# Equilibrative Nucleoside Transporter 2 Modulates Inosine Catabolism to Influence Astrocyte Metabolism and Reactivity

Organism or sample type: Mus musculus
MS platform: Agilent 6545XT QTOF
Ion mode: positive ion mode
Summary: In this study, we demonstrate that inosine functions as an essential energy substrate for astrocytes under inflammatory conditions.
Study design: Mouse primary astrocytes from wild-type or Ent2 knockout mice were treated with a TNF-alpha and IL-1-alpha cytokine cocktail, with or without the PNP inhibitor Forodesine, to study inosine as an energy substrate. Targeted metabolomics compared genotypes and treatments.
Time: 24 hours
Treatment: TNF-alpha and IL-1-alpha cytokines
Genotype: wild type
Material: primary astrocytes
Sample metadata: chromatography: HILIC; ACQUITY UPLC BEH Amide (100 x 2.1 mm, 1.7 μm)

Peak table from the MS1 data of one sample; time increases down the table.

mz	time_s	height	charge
185.117	77	3.8e2	-
214.144	77	3.5e2	-
210.149	77	3.1e2	-
311.146	77	2.8e2	-
113.060	77	1.2e3	-
95.086	77	1.1e3	-
170.117	77	9.3e2	-
110.059	77	9.1e2	-
169.086	77	8.8e2	-
153.091	77	6.5e2	-
131.082	77	6.1e2	-
265.132	77	5.7e2	-
168.138	77	4.6e2	-
295.153	77	4.2e2	-
163.125	77	3.1e2	-
251.163	77	2.6e2	-
249.134	78	1.4e3	-
371.227	78	1.4e3	-
281.160	78	1.3e3	-
95.060	78	1.3e3	-
608.383	78	1.2e3	-
102.091	78	1.1e3	-
169.133	78	9.0e2	-
171.987	78	7.7e2	-
189.999	78	6.7e2	-
229.063	78	6.7e2	-
98.006	78	6.1e2	-
197.074	78	6.0e2	-
114.092	78	5.6e2	-
112.076	78	5.3e2	-
197.126	78	5.3e2	-
96.080	78	4.8e2	-
95.049	78	4.2e2	-
74.060	78	1.3e3	-
524.273	78	1.3e3	-
526.291	78	1.2e3	-
114.055	78	1.2e3	-
255.955	78	1.1e3	-
343.295	78	1.1e3	-
78.034	78	1.0e3	-
168.065	78	1.0e3	-
98.060	78	9.7e2	-
299.985	78	9.7e2	-
528.307	78	9.4e2	-
261.090	78	8.5e2	-
336.974	78	7.6e2	-
272.975	78	6.9e2	-
96.045	78	6.8e2	-
459.027	78	6.6e2	-
100.952	78	6.1e2	-
237.135	78	6.0e2	-
127.086	78	5.4e2	-
56.049	78	5.2e2	-
158.027	78	4.8e2	-
87.044	78	4.5e2	-
163.042	79	1.4e3	-
77.017	79	1.3e3	-
145.032	79	1.1e3	-
444.117	79	7.2e2	-
75.026	79	6.8e2	-
307.267	79	3.4e2	-
199.054	80	8.2e2	-
182.190	80	6.3e2	-
168.011	80	5.7e2	-
250.989	80	5.2e2	-
105.953	80	3.8e2	-
290.930	80	9.5e2	-
267.146	80	6.2e2	-
285.098	80	8.4e2	-
222.113	80	4.9e2	-
100.040	81	8.0e2	-
316.284	81	5.7e2	-
200.139	81	8.5e2	-
103.955	82	1.2e3	-
146.081	82	8.5e2	-
129.102	82	6.0e2	-
116.070	82	3.5e2	-
132.065	82	1.0e3	-
227.164	82	8.0e2	-
208.169	82	5.6e2	-
244.190	83	1.4e3	-
206.101	83	1.0e3	-
198.185	83	9.1e2	-
157.085	83	4.5e2	-
82.997	83	4.5e2	-
199.191	83	4.0e2	-
163.148	83	3.8e2	-
213.103	83	3.2e2	-
195.137	83	5.1e2	-
251.981	83	3.1e2	-
239.127	84	2.7e2	-
225.131	84	5.0e2	-
144.065	84	4.4e2	-
130.085	84	3.5e2	-
155.070	85	4.4e2	-
110.060	85	3.6e2	-
277.162	85	6.1e2	-
74.060	86	1.3e3	-
211.132	86	3.0e2	-
113.071	86	6.0e2	-
369.261	86	4.8e2	-
288.217	86	4.7e2	-
88.076	86	3.3e2	-
179.106	86	2.7e2	-
461.134	87	3.4e2	-
383.989	87	9.9e2	-
404.087	87	6.7e2	-
269.197	87	6.0e2	-
98.071	87	3.7e2	-
211.118	87	3.3e2	-
112.076	87	3.1e2	-
86.060	88	1.4e3	-
212.164	88	5.6e2	-
96.080	88	3.9e2	-
128.070	89	8.1e2	-
85.028	89	3.2e2	-
300.968	89	1.4e3	-
104.071	89	1.2e3	-
336.974	89	5.2e2	-
142.122	89	3.6e2	-
165.091	89	2.9e2	-
134.007	90	1.1e3	-
134.081	90	6.2e2	-
137.097	90	5.3e2	-
250.987	90	3.0e2	-
241.030	90	8.5e2	-
263.012	90	5.7e2	-
73.084	90	5.7e2	-
215.978	90	3.9e2	-
327.179	90	3.1e2	-
247.019	90	2.7e2	-
111.044	91	4.4e2	-
421.328	91	4.4e2	-
306.977	91	4.3e2	-
322.950	91	3.9e2	-
265.031	91	4.4e2	-
467.246	91	4.3e2	-
165.999	91	4.0e2	-
231.169	91	3.7e2	-
150.112	92	9.7e2	-
74.096	93	3.6e2	-
129.023	94	3.8e2	-
208.100	94	3.5e2	-
75.091	94	3.4e2	-
94.064	94	3.2e2	-
213.032	94	1.1e3	-
70.065	95	4.6e2	-
302.195	95	2.6e2	-
169.086	96	5.7e2	-
99.055	96	4.2e2	-
168.065	97	7.8e2	-
149.082	97	3.7e2	-
350.028	97	2.9e2	-
84.045	98	1.3e3	-
110.059	98	3.7e2	-
198.149	98	3.6e2	-
262.981	98	2.8e2	-
228.194	98	3.8e2	-
211.133	98	3.6e2	-
179.106	99	3.4e2	-
151.058	99	2.7e2	-
160.901	100	9.4e2	-
130.086	100	6.0e2	-
112.095	100	3.9e2	-
80.050	100	1.1e3	-
113.115	101	4.4e2	-
165.091	101	2.7e2	-
235.019	101	5.2e2	-
157.086	101	4.2e2	-
250.891	101	4.1e2	-
82.040	101	3.9e2	-
142.122	101	3.7e2	-
200.037	102	9.9e2	-
123.116	102	3.8e2	-
195.122	104	3.7e2	-
178.134	105	1.1e3	-
196.082	105	1.3e3	-
262.981	105	2.7e2	-
197.103	106	1.1e3	-
153.138	106	4.7e2	-
181.122	106	4.0e2	-
223.976	106	7.4e2	-
103.955	107	1.3e3	-
288.288	107	4.3e2	-
79.054	107	3.7e2	-
124.025	107	6.3e2	-
228.194	107	3.7e2	-
317.200	108	4.5e2	-
157.169	108	4.5e2	-
110.096	108	6.2e2	-
241.002	108	4.0e2	-
95.060	108	3.8e2	-
248.063	108	3.8e2	-
127.112	108	2.8e2	-
108.080	108	2.3e2	-
152.070	109	7.3e2	-
251.982	109	3.8e2	-
85.910	109	3.4e2	-
269.106	109	8.7e2	-
105.954	109	5.5e2	-
